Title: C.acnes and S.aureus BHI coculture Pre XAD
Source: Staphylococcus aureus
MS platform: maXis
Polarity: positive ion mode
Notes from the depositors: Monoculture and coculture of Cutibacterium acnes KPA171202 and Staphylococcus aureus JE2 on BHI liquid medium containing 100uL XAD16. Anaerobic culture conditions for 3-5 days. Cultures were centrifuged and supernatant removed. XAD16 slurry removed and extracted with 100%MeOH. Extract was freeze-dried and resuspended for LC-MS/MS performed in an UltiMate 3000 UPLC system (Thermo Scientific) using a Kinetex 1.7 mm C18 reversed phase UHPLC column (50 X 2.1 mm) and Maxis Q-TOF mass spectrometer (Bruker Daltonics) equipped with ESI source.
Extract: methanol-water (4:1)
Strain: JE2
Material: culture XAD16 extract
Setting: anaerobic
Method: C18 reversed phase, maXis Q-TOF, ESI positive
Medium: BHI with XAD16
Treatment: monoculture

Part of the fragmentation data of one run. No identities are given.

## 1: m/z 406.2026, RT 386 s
MZ | 362.1627 | 309.1467 | 309.0534 | 308.1779 | 308.1205 | 307.2316 | 307.1262 | 307.0446 | 306.1630 | 306.1274 | 294.1256 | 293.1385 | 289.1038 | 246.1410 | 242.1537 | 237.1317 | 237.1038 | 224.1490 | 210.0791 | 209.1097 | 205.0504 | 195.1042 | 188.0849 | 175.0910 | 169.1562 | 159.0639 | 146.0983 | 146.0577 | 144.0519 | 139.0531 | 138.0608 | 138.0463 | 120.0906 | 116.0778 | 116.0463 | 98.1110
Intensity | 32 | 27 | 28 | 65 | 105 | 78 | 999 | 146 | 35 | 28 | 22 | 26 | 22 | 25 | 26 | 118 | 48 | 22 | 68 | 23 | 31 | 45 | 25 | 22 | 24 | 32 | 26 | 27 | 23 | 21 | 37 | 22 | 22 | 30 | 24 | 25

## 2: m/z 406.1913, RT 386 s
MZ | 406.1887 | 308.2220 | 308.1837 | 308.1256 | 307.1202 | 306.1609 | 293.1465 | 257.1490 | 237.1776 | 237.1355 | 237.1155 | 237.0827 | 231.1495 | 210.1112 | 210.0732 | 195.0970 | 191.1097 | 171.0393 | 140.0512 | 138.0457 | 132.0603
Intensity | 564 | 34 | 55 | 185 | 999 | 24 | 21 | 29 | 32 | 62 | 56 | 35 | 26 | 25 | 50 | 43 | 22 | 21 | 39 | 34 | 22

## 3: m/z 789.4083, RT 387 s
MZ | 408.1976 | 407.2008 | 406.1987 | 307.1312
Intensity | 33 | 210 | 999 | 120

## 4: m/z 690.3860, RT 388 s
MZ | 638.3591 | 638.3177 | 583.4277 | 583.3353 | 583.2914 | 534.2339 | 455.3105 | 455.2597 | 440.2368 | 406.1962 | 343.1880 | 342.1688 | 332.1672 | 314.1641 | 298.0994 | 283.1363 | 246.1101 | 245.1102 | 235.1421 | 230.1541 | 230.1152 | 229.1502 | 227.1011 | 227.0609 | 221.1308 | 212.0952 | 203.0983 | 197.1228 | 191.1265 | 184.1153 | 177.1335 | 177.1062 | 175.0954 | 173.1054 | 133.0806 | 101.0615
Intensity | 94 | 81 | 95 | 195 | 150 | 118 | 130 | 116 | 131 | 154 | 114 | 154 | 80 | 85 | 84 | 121 | 81 | 717 | 83 | 134 | 92 | 999 | 151 | 216 | 152 | 147 | 98 | 95 | 129 | 87 | 130 | 307 | 99 | 83 | 381 | 102

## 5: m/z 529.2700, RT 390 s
MZ | 301.1855 | 284.1262 | 284.0929 | 283.1223 | 283.0973 | 257.1190 | 256.1147 | 255.1182 | 252.1586 | 235.1181 | 230.1498 | 229.1640 | 229.1444 | 229.1044 | 228.1278 | 228.0755 | 227.1221 | 199.0917 | 147.0859 | 133.0918 | 130.0738 | 130.0396 | 120.0980
Intensity | 24 | 70 | 48 | 362 | 234 | 26 | 184 | 999 | 21 | 25 | 49 | 108 | 111 | 56 | 130 | 39 | 941 | 23 | 21 | 68 | 83 | 33 | 41

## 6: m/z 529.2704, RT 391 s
MZ | 529.2660 | 433.2016 | 380.1728 | 369.1681 | 350.2131 | 301.1312 | 297.1266 | 284.1141 | 283.1099 | 283.0305 | 263.0982 | 257.1263 | 257.1058 | 256.1508 | 256.1097 | 255.1129 | 235.1317 | 230.1481 | 229.1665 | 229.1445 | 228.1156 | 227.1163 | 227.0497 | 213.0959 | 211.1275 | 202.1167 | 191.1257 | 189.0788 | 177.1120 | 167.0827 | 143.1058 | 136.0641 | 133.0914 | 130.0671 | 126.0862 | 117.0890
Intensity | 26 | 23 | 34 | 26 | 23 | 30 | 24 | 80 | 194 | 27 | 27 | 43 | 31 | 93 | 149 | 801 | 29 | 74 | 111 | 131 | 182 | 999 | 40 | 29 | 31 | 24 | 36 | 25 | 48 | 34 | 24 | 29 | 62 | 120 | 25 | 31

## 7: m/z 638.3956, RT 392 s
MZ | 583.3264 | 495.2794 | 481.2733 | 477.2592 | 371.2535 | 359.1987 | 297.1968 | 283.1957 | 257.1733 | 246.1751 | 245.1462 | 244.1441 | 244.1219 | 239.1558 | 235.1606 | 229.1463 | 224.1254 | 221.1368 | 217.1307 | 215.1495 | 199.1064 | 195.1098 | 191.1179 | 189.0932 | 188.1127 | 183.1702 | 177.1082 | 173.1207 | 147.1056 | 147.0782 | 133.0894 | 131.0882 | 129.0996 | 116.0732 | 102.0739 | 101.0570
Intensity | 122 | 142 | 101 | 96 | 93 | 95 | 108 | 98 | 95 | 105 | 143 | 199 | 292 | 91 | 101 | 204 | 127 | 231 | 107 | 99 | 104 | 100 | 107 | 109 | 199 | 101 | 537 | 92 | 146 | 94 | 999 | 97 | 174 | 124 | 137 | 129

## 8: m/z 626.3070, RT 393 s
MZ | 624.0669 | 624.0213 | 623.0309 | 622.0710 | 622.0332 | 540.9889 | 399.1880 | 398.1761 | 327.2053 | 326.2256 | 326.1995 | 302.1566 | 302.1262 | 301.1287 | 283.1974 | 274.1411 | 273.1353 | 245.1157 | 244.1248 | 235.1634 | 229.1479 | 221.1354 | 212.1490 | 211.1422 | 195.1136 | 191.1336 | 184.1478 | 183.1482 | 178.1152 | 177.1129 | 175.0945 | 173.1171 | 133.0868 | 131.0960 | 116.0713 | 101.0621
Intensity | 299 | 277 | 733 | 58 | 66 | 67 | 95 | 300 | 96 | 301 | 347 | 75 | 162 | 825 | 59 | 142 | 999 | 62 | 82 | 63 | 194 | 59 | 95 | 793 | 58 | 59 | 83 | 530 | 56 | 305 | 57 | 66 | 426 | 64 | 167 | 59

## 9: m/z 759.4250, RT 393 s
MZ | 757.4484 | 757.3497 | 641.3927 | 588.3317 | 588.3050 | 583.3272 | 491.2619 | 473.2901 | 471.2076 | 345.1964 | 344.1825 | 327.2037 | 326.2179 | 245.1160 | 244.1414 | 239.1549 | 230.1551 | 230.1178 | 229.1605 | 227.1020 | 221.1462 | 219.1258 | 211.1412 | 204.0935 | 202.1271 | 199.1080 | 195.1174 | 190.1182 | 183.1608 | 178.1134 | 177.1146 | 175.1205 | 173.1193 | 133.0872 | 131.0734 | 129.0908
Intensity | 120 | 135 | 119 | 220 | 188 | 123 | 124 | 118 | 118 | 187 | 659 | 149 | 158 | 215 | 204 | 125 | 118 | 271 | 435 | 150 | 142 | 147 | 141 | 139 | 153 | 194 | 178 | 126 | 169 | 128 | 748 | 161 | 235 | 999 | 134 | 219

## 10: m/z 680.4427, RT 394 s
MZ | 622.0502 | 326.2219 | 297.1782 | 283.1892 | 283.1692 | 265.1578 | 245.1270 | 244.1276 | 235.1591 | 231.1497 | 229.1654 | 221.1455 | 219.1279 | 215.1413 | 212.1421 | 211.1576 | 195.1271 | 191.1303 | 183.1596 | 180.1074 | 178.1161 | 177.1134 | 175.1018 | 173.1164 | 169.1402 | 169.1156 | 155.1006 | 147.1044 | 146.0987 | 133.0870 | 132.1001 | 131.0906 | 131.0728 | 129.0920 | 103.0753 | 102.0725
Intensity | 106 | 142 | 83 | 146 | 92 | 112 | 125 | 95 | 90 | 87 | 205 | 219 | 98 | 122 | 82 | 84 | 100 | 201 | 100 | 86 | 87 | 553 | 132 | 184 | 98 | 87 | 82 | 190 | 87 | 999 | 109 | 196 | 115 | 231 | 167 | 135

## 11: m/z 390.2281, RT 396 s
MZ | 278.1651 | 277.1590 | 273.1600 | 246.1752 | 245.1972 | 245.1669 | 231.1472 | 217.1657 | 189.1408 | 188.1416 | 174.1213 | 172.1198 | 171.1154 | 170.0654 | 159.1141 | 144.0936 | 143.0736 | 133.0843 | 132.0808 | 131.0784 | 130.0612 | 129.0700 | 120.0826 | 119.0699 | 118.0619 | 117.0640 | 116.0671 | 105.0721
Intensity | 93 | 306 | 53 | 34 | 67 | 141 | 178 | 67 | 114 | 999 | 40 | 37 | 20 | 30 | 29 | 22 | 35 | 58 | 463 | 56 | 59 | 20 | 235 | 33 | 23 | 55 | 21 | 47

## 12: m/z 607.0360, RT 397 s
MZ | 297.1733 | 265.1714 | 261.1633 | 239.1642 | 237.1597 | 235.1555 | 230.1216 | 229.1702 | 229.1350 | 221.1617 | 221.1312 | 217.1598 | 215.1331 | 211.1302 | 199.0833 | 191.1186 | 190.1076 | 187.0871 | 177.1058 | 175.1150 | 174.1230 | 173.1360 | 173.0996 | 169.0853 | 158.1083 | 147.0951 | 146.1110 | 146.0886 | 133.0816 | 131.0888 | 131.0670 | 129.0786 | 124.0737 | 102.0688 | 101.0641 | 101.0506
Intensity | 127 | 122 | 161 | 190 | 117 | 144 | 144 | 131 | 111 | 130 | 150 | 142 | 116 | 136 | 169 | 149 | 110 | 130 | 821 | 138 | 126 | 131 | 330 | 110 | 191 | 233 | 152 | 265 | 999 | 159 | 113 | 123 | 123 | 435 | 224 | 135

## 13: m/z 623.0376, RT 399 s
MZ | 558.0468 | 557.9763 | 541.0521 | 541.0275 | 540.0256 | 478.0306 | 477.9456 | 475.9999 | 455.9847 | 415.9872 | 413.9916 | 398.2179 | 393.9930 | 331.9762 | 301.1559 | 273.1386 | 245.1278 | 229.1698 | 211.1537 | 199.0997 | 191.1334 | 187.1295 | 178.1280 | 177.1198 | 177.0885 | 175.1189 | 175.1007 | 173.1264 | 173.0815 | 151.0903 | 147.1060 | 134.0953 | 133.0930 | 131.0950 | 124.0878 | 102.0736
Intensity | 333 | 217 | 166 | 136 | 999 | 288 | 219 | 185 | 140 | 130 | 118 | 96 | 141 | 95 | 112 | 145 | 110 | 154 | 141 | 100 | 146 | 99 | 110 | 537 | 240 | 99 | 117 | 96 | 95 | 96 | 102 | 94 | 696 | 120 | 152 | 178

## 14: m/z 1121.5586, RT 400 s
MZ | 1106.5142 | 1105.5173 | 1104.5402 | 1006.4236 | 926.5483 | 788.5907 | 781.4440 | 682.3542 | 616.2706 | 595.3679 | 595.2958 | 594.3214 | 583.3122 | 583.2472 | 565.2174 | 527.2393 | 480.1978 | 455.2740 | 373.1724 | 365.2149 | 360.1545 | 344.1903 | 342.1616 | 339.2607 | 338.1166 | 336.1727 | 316.1748 | 284.1352 | 263.1110 | 245.1138 | 245.0850 | 243.1126 | 230.1118 | 230.0971 | 229.1467 | 211.1483
Intensity | 367 | 689 | 534 | 329 | 300 | 269 | 325 | 417 | 474 | 325 | 275 | 582 | 999 | 364 | 281 | 427 | 278 | 430 | 370 | 878 | 278 | 278 | 405 | 266 | 382 | 269 | 338 | 345 | 272 | 708 | 300 | 291 | 433 | 354 | 417 | 332

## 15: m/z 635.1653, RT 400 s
MZ | 633.2549 | 611.2717 | 309.1537 | 261.1650 | 239.1168 | 235.1617 | 221.1856 | 221.1292 | 217.1358 | 217.1102 | 199.1236 | 199.0915 | 197.1001 | 195.1246 | 191.1523 | 191.1163 | 187.1054 | 180.1115 | 177.1357 | 177.1136 | 175.0893 | 173.1313 | 173.0949 | 168.1218 | 153.0858 | 151.0994 | 147.1177 | 147.0928 | 146.0795 | 133.0922 | 133.0754 | 131.0777 | 129.0925 | 124.0722 | 103.0835 | 102.0785
Intensity | 188 | 185 | 172 | 188 | 207 | 166 | 178 | 147 | 179 | 280 | 200 | 179 | 216 | 196 | 244 | 294 | 175 | 260 | 719 | 656 | 247 | 219 | 191 | 155 | 171 | 160 | 193 | 317 | 155 | 846 | 999 | 156 | 207 | 205 | 149 | 269

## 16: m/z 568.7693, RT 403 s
MZ | 497.2863 | 496.2899 | 468.3047 | 468.2754 | 429.2386 | 428.1559 | 413.2311 | 398.2345 | 398.2067 | 397.2176 | 369.2089 | 330.1792 | 313.1603 | 312.1649 | 300.1623 | 299.1041 | 285.1347 | 284.1276 | 266.1477 | 256.1224 | 230.1192 | 229.1265 | 214.1222 | 201.1183 | 187.1280 | 186.1246 | 183.1181 | 177.1128 | 173.1252 | 169.0965 | 155.1123 | 155.0808 | 141.0974 | 133.0856 | 127.0838 | 102.0627
Intensity | 42 | 131 | 61 | 48 | 66 | 59 | 55 | 79 | 95 | 296 | 204 | 89 | 75 | 257 | 53 | 67 | 105 | 573 | 118 | 71 | 48 | 62 | 201 | 356 | 118 | 999 | 50 | 126 | 72 | 195 | 53 | 139 | 139 | 192 | 94 | 47

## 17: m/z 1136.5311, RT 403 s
MZ | 1136.5146 | 1039.5582 | 1038.5907 | 925.4730 | 924.5641 | 924.4420 | 924.3727 | 924.2700 | 923.4385 | 923.3627 | 923.2598 | 826.4821 | 826.3816 | 825.4709 | 825.3089 | 709.4057 | 625.3276 | 625.2859 | 611.3126 | 610.3600 | 610.3187 | 610.2790 | 527.2194 | 497.3009 | 497.2606 | 496.3027 | 496.2522 | 496.2175 | 397.2284 | 397.1877 | 369.2559 | 369.1944 | 285.1215 | 284.1460 | 284.1182 | 214.1338
Intensity | 915 | 187 | 239 | 164 | 122 | 311 | 402 | 154 | 999 | 758 | 240 | 331 | 215 | 650 | 152 | 367 | 149 | 133 | 131 | 293 | 257 | 159 | 155 | 127 | 124 | 453 | 274 | 222 | 341 | 498 | 118 | 118 | 131 | 203 | 243 | 130

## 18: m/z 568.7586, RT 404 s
MZ | 497.2755 | 496.2686 | 468.2673 | 429.2248 | 413.2089 | 398.2042 | 397.2027 | 370.2113 | 369.2065 | 330.1589 | 313.1513 | 312.1501 | 301.1570 | 300.1496 | 299.0983 | 285.1207 | 284.1197 | 266.1441 | 256.1245 | 243.1297 | 229.1153 | 214.1179 | 201.1201 | 199.0670 | 191.1255 | 187.1232 | 186.1207 | 183.1095 | 177.1092 | 173.1227 | 169.0925 | 155.1156 | 155.0783 | 141.0989 | 133.0837 | 127.0844
Intensity | 41 | 106 | 61 | 75 | 36 | 70 | 350 | 44 | 175 | 82 | 36 | 269 | 33 | 54 | 39 | 78 | 619 | 113 | 61 | 35 | 54 | 191 | 312 | 36 | 35 | 89 | 999 | 37 | 77 | 61 | 191 | 41 | 142 | 139 | 165 | 78

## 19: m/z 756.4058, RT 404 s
MZ | 603.2458 | 491.1568 | 490.1578 | 473.1463 | 472.1520 | 426.1576 | 375.1323 | 357.1815 | 357.1223 | 344.1802 | 342.2040 | 315.1292 | 286.1380 | 284.1557 | 264.1084 | 247.0752 | 246.0921 | 244.1266 | 244.0917 | 229.1515 | 229.1177 | 221.1376 | 219.0777 | 201.1197 | 200.1011 | 199.1778 | 189.0885 | 177.1125 | 177.0369 | 176.0359 | 173.1206 | 159.0931 | 147.1075 | 146.0917 | 133.0853 | 129.1009
Intensity | 237 | 261 | 931 | 228 | 228 | 183 | 328 | 140 | 296 | 431 | 144 | 262 | 215 | 171 | 437 | 736 | 158 | 144 | 300 | 234 | 288 | 170 | 300 | 403 | 403 | 147 | 174 | 410 | 144 | 999 | 227 | 145 | 212 | 161 | 674 | 283

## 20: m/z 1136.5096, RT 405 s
MZ | 1136.5258 | 1040.5183 | 1039.5654 | 1038.5641 | 926.4444 | 925.4302 | 925.3626 | 924.4180 | 923.4215 | 838.4255 | 827.4355 | 827.3803 | 826.4445 | 825.4459 | 710.4109 | 710.3740 | 709.3926 | 694.3231 | 692.3737 | 640.2946 | 626.3260 | 625.3217 | 611.3123 | 610.3110 | 582.3297 | 542.3452 | 527.2211 | 497.2734 | 496.2803 | 398.2163 | 397.2116 | 369.2137 | 311.1748 | 284.1253 | 245.1225 | 186.1259
Intensity | 999 | 60 | 135 | 261 | 69 | 158 | 65 | 443 | 920 | 111 | 76 | 78 | 248 | 691 | 131 | 92 | 284 | 71 | 62 | 61 | 99 | 183 | 160 | 204 | 111 | 71 | 145 | 117 | 310 | 109 | 512 | 67 | 72 | 243 | 63 | 59

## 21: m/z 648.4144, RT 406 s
MZ | 597.3514 | 309.1716 | 246.1463 | 245.1247 | 244.1301 | 239.1378 | 235.1585 | 225.1410 | 224.1305 | 221.1384 | 217.1357 | 217.1190 | 210.1295 | 202.1337 | 199.0979 | 197.1334 | 195.1234 | 191.1311 | 190.1169 | 178.1163 | 177.1154 | 175.1129 | 173.1051 | 168.1107 | 158.0985 | 153.1017 | 151.0902 | 147.1049 | 146.0918 | 133.0880 | 131.0946 | 131.0775 | 129.0944 | 124.0798 | 117.0930 | 102.0719
Intensity | 90 | 96 | 104 | 107 | 358 | 94 | 132 | 94 | 118 | 200 | 146 | 106 | 84 | 96 | 118 | 127 | 114 | 167 | 86 | 89 | 615 | 100 | 266 | 135 | 88 | 153 | 112 | 251 | 166 | 999 | 239 | 117 | 158 | 220 | 93 | 177

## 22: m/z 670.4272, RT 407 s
MZ | 375.1950 | 297.1817 | 244.1139 | 239.1695 | 239.1340 | 221.1606 | 221.1232 | 217.1477 | 215.1407 | 211.1410 | 209.1033 | 199.1112 | 199.0882 | 195.1100 | 191.1264 | 188.0983 | 187.1294 | 187.0897 | 180.1144 | 178.1158 | 177.1140 | 175.1015 | 173.1043 | 173.0817 | 168.0992 | 153.0810 | 147.1005 | 146.0760 | 134.0964 | 133.0941 | 132.0993 | 131.0862 | 131.0713 | 129.0947 | 117.0826 | 102.0683
Intensity | 138 | 115 | 119 | 120 | 139 | 112 | 207 | 117 | 120 | 116 | 131 | 133 | 200 | 189 | 188 | 115 | 115 | 129 | 122 | 144 | 709 | 217 | 222 | 183 | 182 | 119 | 181 | 229 | 134 | 999 | 135 | 182 | 231 | 135 | 118 | 165

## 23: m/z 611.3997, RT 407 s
MZ | 553.3177 | 553.2880 | 465.2454 | 421.2168 | 257.1406 | 244.1273 | 243.1169 | 235.1494 | 224.1162 | 221.1339 | 213.1042 | 204.1323 | 202.1110 | 199.0891 | 197.1131 | 195.1050 | 191.1273 | 186.1205 | 178.1033 | 177.1097 | 175.1059 | 173.1058 | 168.0985 | 165.0889 | 153.1006 | 151.0841 | 147.0982 | 146.0903 | 133.0833 | 131.1047 | 131.0801 | 129.0903 | 124.0774 | 109.0734 | 102.0664 | 101.0598
Intensity | 73 | 85 | 80 | 83 | 72 | 80 | 83 | 163 | 121 | 207 | 73 | 75 | 82 | 143 | 75 | 141 | 227 | 103 | 90 | 808 | 154 | 180 | 104 | 75 | 86 | 158 | 273 | 116 | 999 | 85 | 124 | 148 | 125 | 74 | 249 | 106

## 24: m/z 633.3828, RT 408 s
MZ | 631.2689 | 375.1926 | 246.1587 | 239.1371 | 235.1357 | 224.1439 | 221.1395 | 221.0979 | 217.1018 | 211.1433 | 202.1567 | 199.0980 | 197.1541 | 197.1078 | 191.1186 | 189.1183 | 187.1452 | 187.0949 | 183.1147 | 177.1049 | 175.1028 | 175.0827 | 173.1308 | 173.1012 | 168.1075 | 153.1231 | 153.1010 | 147.1255 | 133.0833 | 131.0849 | 129.1153 | 129.0800 | 124.0739 | 109.0878 | 102.0581 | 101.0638
Intensity | 118 | 114 | 107 | 188 | 107 | 137 | 138 | 117 | 114 | 131 | 132 | 157 | 128 | 122 | 302 | 129 | 152 | 132 | 106 | 615 | 169 | 145 | 149 | 229 | 107 | 160 | 134 | 139 | 999 | 188 | 136 | 166 | 159 | 117 | 132 | 142

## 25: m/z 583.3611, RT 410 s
MZ | 553.3256 | 479.2736 | 283.1753 | 265.1618 | 243.1205 | 239.1369 | 235.1535 | 221.1308 | 205.1436 | 202.1181 | 199.0939 | 197.1261 | 195.1091 | 191.1236 | 187.1271 | 187.1104 | 186.1174 | 182.1221 | 180.1056 | 177.1097 | 175.1123 | 175.0976 | 173.1151 | 168.1036 | 166.0876 | 153.0998 | 151.0913 | 147.1012 | 146.0950 | 133.0842 | 131.0922 | 131.0686 | 129.0891 | 124.0785 | 109.0741 | 102.0660
Intensity | 77 | 81 | 70 | 86 | 85 | 101 | 90 | 115 | 68 | 107 | 93 | 71 | 115 | 174 | 104 | 97 | 100 | 80 | 92 | 610 | 99 | 79 | 196 | 95 | 65 | 89 | 77 | 173 | 141 | 999 | 171 | 66 | 111 | 107 | 77 | 121

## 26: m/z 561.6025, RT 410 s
MZ | 523.3094 | 509.2789 | 421.2367 | 407.2404 | 345.1719 | 275.1564 | 239.1613 | 235.1408 | 221.1336 | 217.1487 | 215.1094 | 199.1060 | 199.0862 | 195.1070 | 191.1376 | 191.1217 | 180.1064 | 178.1104 | 177.1118 | 175.0946 | 173.1079 | 168.1145 | 155.0992 | 147.0969 | 146.0943 | 138.0971 | 134.0866 | 133.0832 | 131.0884 | 131.0675 | 129.0931 | 124.0787 | 117.0864 | 103.0773 | 102.0651 | 101.0563
Intensity | 70 | 68 | 71 | 64 | 61 | 56 | 55 | 57 | 103 | 57 | 56 | 90 | 78 | 74 | 103 | 126 | 99 | 58 | 484 | 97 | 118 | 68 | 79 | 186 | 89 | 64 | 142 | 999 | 102 | 79 | 69 | 76 | 85 | 54 | 126 | 69

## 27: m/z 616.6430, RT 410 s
MZ | 523.3098 | 284.1292 | 283.1721 | 253.1570 | 239.1442 | 235.1511 | 221.1407 | 219.1332 | 217.1259 | 214.1172 | 211.1452 | 205.1416 | 202.1185 | 199.0984 | 195.1124 | 191.1287 | 190.1166 | 188.0987 | 187.1109 | 178.1163 | 177.1122 | 175.1146 | 173.1120 | 168.1098 | 153.1040 | 147.1010 | 146.0951 | 133.0860 | 131.0885 | 131.0730 | 129.0944 | 124.0816 | 118.0840 | 115.0776 | 102.0683 | 101.0594
Intensity | 63 | 98 | 92 | 67 | 66 | 91 | 158 | 61 | 96 | 109 | 69 | 71 | 68 | 63 | 66 | 188 | 79 | 61 | 80 | 79 | 652 | 135 | 121 | 95 | 64 | 141 | 103 | 999 | 85 | 108 | 117 | 103 | 62 | 62 | 132 | 103

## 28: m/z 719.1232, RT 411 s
MZ | 246.1556 | 246.1303 | 245.1229 | 239.1428 | 235.1664 | 235.1267 | 229.1402 | 221.1431 | 217.1229 | 209.1402 | 205.1571 | 202.1362 | 195.1305 | 191.1369 | 189.1212 | 180.0973 | 178.1258 | 177.1217 | 175.1088 | 173.1155 | 168.1168 | 168.0926 | 161.1319 | 153.1082 | 147.1102 | 146.1021 | 134.1015 | 133.0919 | 131.0942 | 131.0780 | 129.0965 | 124.0891 | 117.0947 | 109.0801 | 103.0768 | 102.0713
Intensity | 59 | 68 | 93 | 59 | 105 | 54 | 52 | 123 | 61 | 54 | 74 | 55 | 88 | 183 | 52 | 70 | 72 | 601 | 145 | 123 | 83 | 62 | 70 | 110 | 200 | 154 | 52 | 999 | 156 | 148 | 139 | 140 | 72 | 98 | 53 | 179

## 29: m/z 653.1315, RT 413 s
MZ | 408.2789 | 310.2034 | 310.1761 | 310.1597 | 309.2020 | 309.1509 | 246.1581 | 246.1195 | 245.1434 | 245.1084 | 244.1460 | 221.1510 | 217.1373 | 202.1352 | 195.1301 | 191.1250 | 190.1344 | 180.1176 | 178.1004 | 177.1255 | 177.1022 | 175.1243 | 175.0931 | 173.1054 | 153.1159 | 153.0841 | 151.0969 | 147.0913 | 146.1071 | 146.0768 | 133.0845 | 131.0969 | 131.0796 | 129.0829 | 109.0910 | 103.0786
Intensity | 37 | 48 | 37 | 35 | 232 | 118 | 44 | 45 | 122 | 89 | 999 | 46 | 40 | 42 | 52 | 57 | 37 | 62 | 36 | 213 | 125 | 52 | 50 | 65 | 55 | 46 | 45 | 107 | 41 | 40 | 207 | 59 | 69 | 39 | 39 | 38

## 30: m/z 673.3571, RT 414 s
MZ | 656.3965 | 656.3339 | 628.3819 | 628.2996 | 545.3644 | 545.2947 | 545.2538 | 235.1923 | 221.1455 | 217.1538 | 217.1333 | 208.1241 | 202.1390 | 199.1171 | 195.1129 | 191.1497 | 191.1257 | 180.1082 | 180.0787 | 177.1056 | 175.1091 | 173.1049 | 173.0897 | 168.1268 | 153.1143 | 151.0830 | 147.1065 | 147.0862 | 146.1052 | 146.0929 | 133.0993 | 131.1003 | 131.0752 | 124.0838 | 109.0673 | 102.0704
Intensity | 176 | 149 | 217 | 171 | 154 | 197 | 218 | 129 | 204 | 209 | 127 | 128 | 204 | 129 | 172 | 174 | 216 | 141 | 139 | 761 | 168 | 240 | 229 | 174 | 151 | 134 | 288 | 136 | 181 | 154 | 999 | 209 | 176 | 202 | 145 | 186

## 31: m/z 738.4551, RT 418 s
MZ | 509.3263 | 323.1867 | 235.1557 | 229.1800 | 221.1667 | 221.1465 | 217.1494 | 215.1382 | 205.1741 | 199.0858 | 195.1435 | 193.1377 | 191.1474 | 191.1276 | 190.1296 | 187.1224 | 180.1260 | 178.1191 | 177.1238 | 175.1015 | 173.1166 | 173.0896 | 168.1145 | 165.1135 | 161.1291 | 153.1162 | 151.0948 | 147.1102 | 146.1059 | 134.0861 | 133.0879 | 131.0963 | 131.0831 | 129.0949 | 102.0860 | 101.0627
Intensity | 100 | 99 | 184 | 179 | 130 | 130 | 134 | 104 | 109 | 105 | 141 | 113 | 240 | 249 | 127 | 118 | 156 | 133 | 912 | 141 | 307 | 107 | 196 | 99 | 99 | 131 | 199 | 238 | 273 | 119 | 999 | 296 | 189 | 238 | 108 | 109

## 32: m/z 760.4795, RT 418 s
MZ | 349.1869 | 344.1946 | 261.1666 | 253.1640 | 245.1402 | 237.1539 | 235.1689 | 229.1665 | 221.1443 | 219.1278 | 217.1495 | 215.1494 | 215.1316 | 209.1380 | 207.1366 | 202.1253 | 199.1046 | 197.1389 | 193.1224 | 191.1349 | 188.1151 | 187.1267 | 180.1105 | 177.1173 | 176.0442 | 175.1202 | 173.1165 | 165.1092 | 158.1050 | 153.1055 | 147.1107 | 144.0864 | 133.0910 | 132.1073 | 131.0970 | 129.0948
Intensity | 155 | 123 | 136 | 148 | 128 | 122 | 195 | 234 | 159 | 147 | 123 | 143 | 161 | 130 | 124 | 213 | 136 | 191 | 193 | 307 | 192 | 141 | 260 | 716 | 132 | 143 | 214 | 147 | 147 | 188 | 269 | 135 | 999 | 156 | 125 | 205

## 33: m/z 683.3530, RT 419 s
MZ | 669.4848 | 611.4169 | 355.2224 | 355.1800 | 327.2309 | 327.1672 | 235.1492 | 231.1416 | 231.1022 | 230.1359 | 230.1021 | 221.1510 | 221.1263 | 214.1243 | 213.1098 | 213.0839 | 202.1010 | 199.1218 | 195.1033 | 191.1474 | 191.1143 | 180.1150 | 177.1266 | 177.1046 | 175.0992 | 173.1338 | 173.1113 | 173.0813 | 147.1114 | 147.0894 | 146.0752 | 133.0808 | 131.1039 | 131.0835 | 129.0893 | 102.0633
Intensity | 60 | 53 | 160 | 83 | 68 | 66 | 72 | 116 | 123 | 999 | 854 | 84 | 69 | 65 | 133 | 123 | 51 | 49 | 51 | 51 | 75 | 61 | 144 | 196 | 71 | 96 | 108 | 55 | 79 | 86 | 50 | 442 | 67 | 65 | 101 | 50

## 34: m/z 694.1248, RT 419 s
MZ | 246.1563 | 239.1414 | 235.1574 | 231.1429 | 229.1439 | 224.1506 | 221.1494 | 221.1275 | 217.1409 | 209.1442 | 205.1446 | 202.1067 | 199.1039 | 195.1319 | 191.1366 | 187.1355 | 187.1163 | 178.1086 | 177.1069 | 175.1222 | 175.1045 | 173.1171 | 168.0930 | 158.0857 | 153.1123 | 153.0945 | 147.0965 | 146.0898 | 133.0852 | 131.0910 | 129.1085 | 129.0837 | 124.0802 | 109.0741 | 103.0740 | 102.0643
Intensity | 89 | 97 | 139 | 98 | 89 | 77 | 110 | 91 | 83 | 89 | 122 | 117 | 80 | 116 | 150 | 81 | 84 | 110 | 649 | 152 | 146 | 206 | 115 | 84 | 117 | 157 | 294 | 274 | 999 | 184 | 76 | 136 | 205 | 84 | 82 | 132

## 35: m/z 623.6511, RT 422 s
MZ | 622.0455 | 622.0165 | 540.0159 | 539.9852 | 191.1153 | 177.1150 | 173.1075 | 147.0974 | 133.0850 | 131.0900 | 109.0768 | 102.0695
Intensity | 999 | 954 | 64 | 58 | 29 | 56 | 20 | 24 | 111 | 25 | 20 | 20

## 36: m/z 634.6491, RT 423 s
MZ | 235.1777 | 235.1382 | 221.1138 | 215.1056 | 209.1142 | 199.1175 | 199.0788 | 191.1436 | 191.1175 | 187.1160 | 180.1126 | 177.1238 | 177.0968 | 175.1213 | 175.0981 | 173.1305 | 168.0922 | 165.0854 | 158.0739 | 153.1174 | 153.0892 | 151.0883 | 147.1157 | 146.1028 | 134.1076 | 133.0907 | 131.0903 | 129.1041 | 129.0920 | 124.0969 | 124.0809 | 117.1010 | 109.0801 | 103.0775 | 102.0811 | 101.0574
Intensity | 117 | 166 | 98 | 89 | 95 | 92 | 121 | 252 | 244 | 115 | 126 | 545 | 501 | 123 | 152 | 179 | 89 | 93 | 101 | 141 | 182 | 100 | 206 | 198 | 95 | 999 | 240 | 147 | 157 | 152 | 97 | 103 | 222 | 105 | 231 | 135

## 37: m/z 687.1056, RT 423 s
MZ | 253.1946 | 244.1243 | 239.1225 | 235.1797 | 231.1456 | 230.1163 | 230.0911 | 229.1549 | 229.1307 | 221.1659 | 221.1204 | 217.1256 | 216.1121 | 209.1011 | 195.1311 | 191.1443 | 191.1025 | 190.1484 | 177.1252 | 177.0855 | 175.1395 | 175.1134 | 175.0903 | 173.1102 | 158.0933 | 151.0658 | 147.1133 | 147.0862 | 146.1110 | 146.0705 | 133.0886 | 133.0625 | 131.0991 | 131.0756 | 109.0843 | 102.0540
Intensity | 226 | 193 | 243 | 297 | 193 | 288 | 349 | 187 | 289 | 261 | 215 | 180 | 210 | 204 | 267 | 234 | 411 | 291 | 623 | 610 | 214 | 318 | 247 | 308 | 210 | 187 | 500 | 211 | 184 | 259 | 999 | 472 | 330 | 333 | 265 | 220

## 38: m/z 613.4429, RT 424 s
MZ | 235.1656 | 231.1382 | 231.1268 | 221.1518 | 221.1245 | 205.1375 | 202.1265 | 199.1163 | 199.1004 | 199.0843 | 197.1449 | 195.0949 | 191.1225 | 188.1122 | 186.1105 | 182.1343 | 180.1141 | 178.1198 | 177.1044 | 175.1045 | 173.1038 | 171.1116 | 165.0932 | 158.0863 | 153.0949 | 151.0771 | 147.0984 | 146.1032 | 138.0868 | 133.0886 | 131.0876 | 129.1026 | 124.0830 | 109.0795 | 102.0726 | 102.0586
Intensity | 193 | 158 | 152 | 221 | 179 | 148 | 141 | 172 | 143 | 161 | 146 | 178 | 348 | 174 | 150 | 142 | 153 | 219 | 884 | 203 | 365 | 143 | 141 | 199 | 214 | 164 | 330 | 278 | 152 | 999 | 399 | 160 | 207 | 197 | 245 | 244

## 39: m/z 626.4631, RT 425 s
MZ | 624.0557 | 623.9697 | 623.0631 | 623.0016 | 360.2152 | 267.1821 | 235.1689 | 221.1437 | 217.1421 | 209.1420 | 205.1489 | 204.1424 | 197.1376 | 191.1333 | 187.1269 | 182.1367 | 180.1129 | 177.1163 | 177.0944 | 177.0597 | 175.1259 | 175.1031 | 173.1163 | 168.1030 | 153.1171 | 152.0601 | 147.0988 | 146.1147 | 146.0780 | 133.0878 | 131.1079 | 131.0729 | 124.0711 | 109.0738 | 102.0688 | 101.0559
Intensity | 290 | 162 | 737 | 392 | 114 | 95 | 93 | 131 | 96 | 92 | 93 | 84 | 93 | 227 | 168 | 108 | 93 | 509 | 227 | 89 | 129 | 131 | 257 | 91 | 102 | 110 | 223 | 119 | 133 | 999 | 154 | 196 | 109 | 119 | 109 | 84

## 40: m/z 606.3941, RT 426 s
MZ | 581.3678 | 479.2904 | 421.2447 | 283.1721 | 253.1639 | 235.1554 | 231.1607 | 221.1424 | 205.1488 | 199.0996 | 194.1229 | 193.1184 | 191.1298 | 187.1117 | 178.1088 | 177.1156 | 175.1239 | 175.0972 | 173.1162 | 168.1115 | 166.0910 | 153.1048 | 151.0799 | 147.1038 | 146.0983 | 140.0970 | 134.0899 | 133.0875 | 133.0613 | 131.1005 | 129.0924 | 124.0839 | 117.0921 | 115.0763 | 102.0675 | 101.0606
Intensity | 67 | 70 | 70 | 71 | 116 | 109 | 78 | 112 | 120 | 191 | 72 | 97 | 223 | 159 | 101 | 668 | 82 | 109 | 210 | 71 | 78 | 102 | 82 | 264 | 73 | 89 | 83 | 999 | 129 | 97 | 127 | 93 | 100 | 76 | 167 | 162
